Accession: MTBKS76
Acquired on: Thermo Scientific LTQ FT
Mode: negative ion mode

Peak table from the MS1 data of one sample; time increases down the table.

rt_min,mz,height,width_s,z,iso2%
26.14,767.243,2.8e3,10,1,-
26.14,823.115,2.7e3,10,-,-
26.17,820.299,7.5e3,16,1,-
26.17,1306.570,6.3e3,16,-,-
26.17,553.112,3.8e3,14,-,-
26.17,663.161,2.7e3,14,-,-
26.17,751.215,2.4e3,14,-,-
26.17,551.115,2.4e3,19,-,-
26.17,579.116,2.0e3,12,-,-
26.17,1322.659,1.8e3,72,-,-
26.20,766.781,1.4e4,10,2,-
26.20,674.784,1.3e4,10,2,-
26.20,507.165,9.5e3,19,1,31
26.20,943.384,8.9e3,12,1,-
26.20,607.163,7.3e3,21,1,-
26.20,1268.588,6.7e3,12,1,-
26.20,601.146,6.7e3,16,1,-
26.20,1488.557,6.6e3,10,1,-
26.20,221.067,6.4e3,14,-,-
26.20,892.893,6.0e3,10,2,-
26.20,1350.523,6.0e3,8,-,-
26.20,1348.532,5.7e3,10,-,-
26.20,567.176,5.7e3,12,-,-
26.20,1372.564,4.4e3,10,-,-
26.20,965.368,3.4e3,8,-,-
26.20,529.147,3.3e3,21,-,-
26.20,1376.521,3.0e3,8,-,-
26.20,174.956,2.6e3,48,-,-
26.20,1365.980,2.5e3,12,-,-
26.20,1378.522,2.4e3,10,-,-
26.20,1374.564,2.4e3,10,-,-
26.20,715.225,2.2e3,17,-,-
26.20,781.127,2.0e3,16,-,-
26.23,713.792,1.7e4,12,2,-
26.23,713.140,9.7e3,16,1,55
26.23,1315.094,8.3e3,8,-,-
26.23,747.787,4.9e3,10,2,-
26.23,162.954,4.3e3,112,-,-
26.23,391.161,3.2e3,23,-,-
26.23,669.134,3.0e3,16,-,-
26.23,708.777,2.7e3,8,-,-
26.23,800.774,2.6e3,10,-,-
26.23,675.151,2.3e3,19,-,-
26.27,431.193,2.4e3,21,-,-
26.27,422.925,2.2e3,397,-,-
26.34,403.162,5.0e3,13,-,-
26.34,504.210,3.3e3,27,-,-
26.42,761.341,8.2e3,14,1,-
26.42,729.330,6.7e3,12,1,26
26.42,913.325,4.4e3,12,1,79
26.42,691.337,2.5e3,10,1,-
26.42,707.333,2.5e3,20,-,-
26.46,516.246,6.6e3,18,1,-
26.46,715.335,4.5e3,14,1,-
26.46,693.325,2.4e3,19,-,-
26.50,416.090,1.4e4,548,-,-
26.50,530.899,2.6e3,408,-,-
26.50,1110.541,2.4e3,38,-,-
26.50,337.093,2.0e3,15,-,-
26.54,367.104,4.6e3,15,-,-
26.58,536.179,6.3e3,15,1,-
26.58,528.902,1.8e3,443,-,-
26.62,567.210,1.0e4,15,1,-
26.62,658.795,2.4e3,10,2,-
26.62,521.204,1.9e3,18,-,-
26.67,667.800,1.8e4,13,2,-
26.67,593.211,5.5e3,16,1,-
26.67,474.247,5.1e3,13,1,-
26.67,1290.607,3.9e3,10,1,-
26.67,1244.599,2.9e3,13,1,-
26.67,701.794,2.6e3,13,2,-
26.67,635.198,1.8e3,13,-,-
26.71,427.198,6.0e3,18,1,-
26.71,207.060,3.9e3,38,-,-
26.71,428.241,1.9e3,16,-,-
26.71,754.783,1.8e3,10,2,-
26.76,553.288,9.5e3,16,1,-
26.76,316.948,2.8e3,525,-,-
26.80,645.240,3.5e3,26,1,-
26.84,377.182,1.3e4,33,1,-
26.84,751.217,2.4e3,26,1,61
26.84,551.147,2.2e3,21,-,-
26.84,445.170,2.1e3,18,-,-
26.84,445.209,2.1e3,23,-,-
26.89,462.911,9.4e3,548,-,-
26.93,449.204,4.2e3,18,1,-
26.93,441.171,2.6e3,13,-,-
26.97,440.929,8.8e3,549,-,-
26.97,473.165,2.4e3,15,-,-
27.01,405.177,1.5e4,18,1,-
27.01,471.188,8.5e3,20,1,-
27.01,491.178,2.2e3,15,-,-
27.01,433.209,2.0e3,26,-,-
27.06,1110.539,1.3e4,12,1,22
27.06,1148.702,3.8e3,547,-,-
27.06,447.152,2.6e3,17,-,-
27.06,1178.524,2.0e3,10,-,-
27.14,268.962,2.0e3,542,-,-
27.14,524.882,1.8e3,140,-,-
27.18,943.318,8.8e3,550,-,-
27.18,1213.680,4.9e3,178,1,-
27.18,648.211,2.3e3,12,-,-
27.18,542.234,2.0e3,14,-,-
27.22,474.246,1.1e4,14,1,-
27.26,579.105,9.4e3,19,1,66
27.26,405.141,8.3e3,17,1,-
27.26,708.247,4.2e3,14,1,-
27.26,441.198,2.8e3,17,-,-
27.26,489.093,1.9e3,12,-,-
27.30,427.123,1.1e4,17,1,-
27.30,395.112,5.9e3,45,1,16
27.30,601.087,3.8e3,17,1,73
27.30,417.094,3.2e3,134,-,-
27.30,495.110,2.5e3,19,-,-
27.30,302.234,2.0e3,12,-,-
27.34,345.156,3.1e3,22,-,-
27.38,291.145,2.1e3,15,-,-
27.46,354.937,6.7e3,480,-,-
27.46,356.934,4.4e3,199,1,-
27.46,449.167,2.4e3,20,-,-
27.50,567.211,2.8e3,12,-,-
27.50,579.268,1.8e3,17,-,-
27.55,1382.595,6.4e3,12,1,-
27.55,597.184,3.3e3,41,1,-
27.55,559.208,2.8e3,29,-,-
27.55,433.209,2.1e3,15,-,-
27.55,367.104,2.0e3,15,-,-
27.55,595.226,1.8e3,15,-,-
27.59,725.196,6.5e3,38,-,-
27.59,444.091,3.0e3,1041,-,-
27.59,674.785,2.2e3,10,-,-
27.63,645.239,4.7e3,15,1,-
27.63,649.368,3.7e3,215,-,-
27.63,751.216,3.2e3,15,1,60
27.67,1100.690,2.7e3,117,-,-
27.67,1137.665,2.4e3,140,-,-
27.67,575.074,2.3e3,19,-,-
27.71,697.214,3.9e3,546,-,-
27.71,248.961,2.2e3,493,-,-
27.71,406.062,2.0e3,470,-,-
27.71,501.108,1.9e3,12,-,-
27.75,311.114,6.5e3,17,-,-
27.75,355.104,4.8e3,16,-,-
27.75,380.129,3.9e3,544,-,-
27.75,423.091,3.0e3,11,-,-
27.75,591.142,1.9e3,19,-,-
27.79,655.153,4.7e3,19,-,-
27.82,432.225,3.4e3,34,-,-
27.82,583.205,3.3e3,12,-,-
27.82,831.115,2.6e3,43,-,-
27.82,658.043,1.9e3,24,-,-
27.86,417.178,1.4e4,19,1,-
27.86,485.165,2.5e3,17,-,-
27.90,798.335,3.1e3,17,1,-
27.94,442.926,4.3e3,476,-,-
27.99,547.241,4.5e3,15,-,-
27.99,645.125,2.9e3,43,-,-
28.03,457.209,1.4e4,17,1,-
28.03,314.950,3.5e3,549,-,-
28.03,677.136,3.0e3,43,-,-
28.03,525.197,2.5e3,17,-,-
28.03,631.174,2.5e3,17,-,-
28.07,1319.658,3.0e3,521,-,-
28.07,1321.658,2.4e3,134,-,-
28.10,1136.667,3.2e3,475,-,-
28.14,1110.540,5.6e3,11,1,-
28.14,1168.544,2.7e3,11,-,-
28.14,559.208,2.6e3,24,-,-
28.14,345.156,2.5e3,24,-,-
28.18,464.909,4.3e3,472,-,-
28.18,1320.660,2.6e3,374,-,-
28.18,287.953,2.3e3,472,-,-
28.22,441.199,7.8e3,12,1,-
28.22,839.189,6.0e3,12,1,-
28.22,945.167,4.3e3,12,1,84
28.22,761.173,4.1e3,14,-,-
28.22,793.184,3.1e3,9,-,-
28.22,516.246,2.2e3,19,-,-
28.26,771.201,1.5e4,14,1,-
28.26,862.378,3.3e3,12,-,-
28.30,665.172,5.7e3,14,1,-
28.30,627.231,4.5e3,14,-,-
28.30,567.211,1.9e3,14,-,-
28.34,1147.698,1.3e4,1127,-,-
28.34,1094.545,4.0e3,30,1,-
28.34,849.310,2.0e3,16,-,-
28.38,1128.551,7.4e3,12,1,20
28.38,794.821,6.0e3,21,1,-
28.38,848.311,2.2e3,19,-,-
28.38,466.191,1.9e3,17,-,-
28.42,361.151,6.3e3,16,-,-
28.46,1476.649,1.8e3,14,-,-
28.46,174.956,1.8e3,116,-,-
28.50,867.392,3.9e3,11,1,-
28.50,714.821,2.3e3,26,2,-
28.50,555.165,2.2e3,14,-,-
28.50,868.302,2.2e3,14,-,-
28.53,633.182,7.6e3,15,1,-
28.53,739.160,5.0e3,17,1,64
28.53,461.168,1.8e3,15,-,-
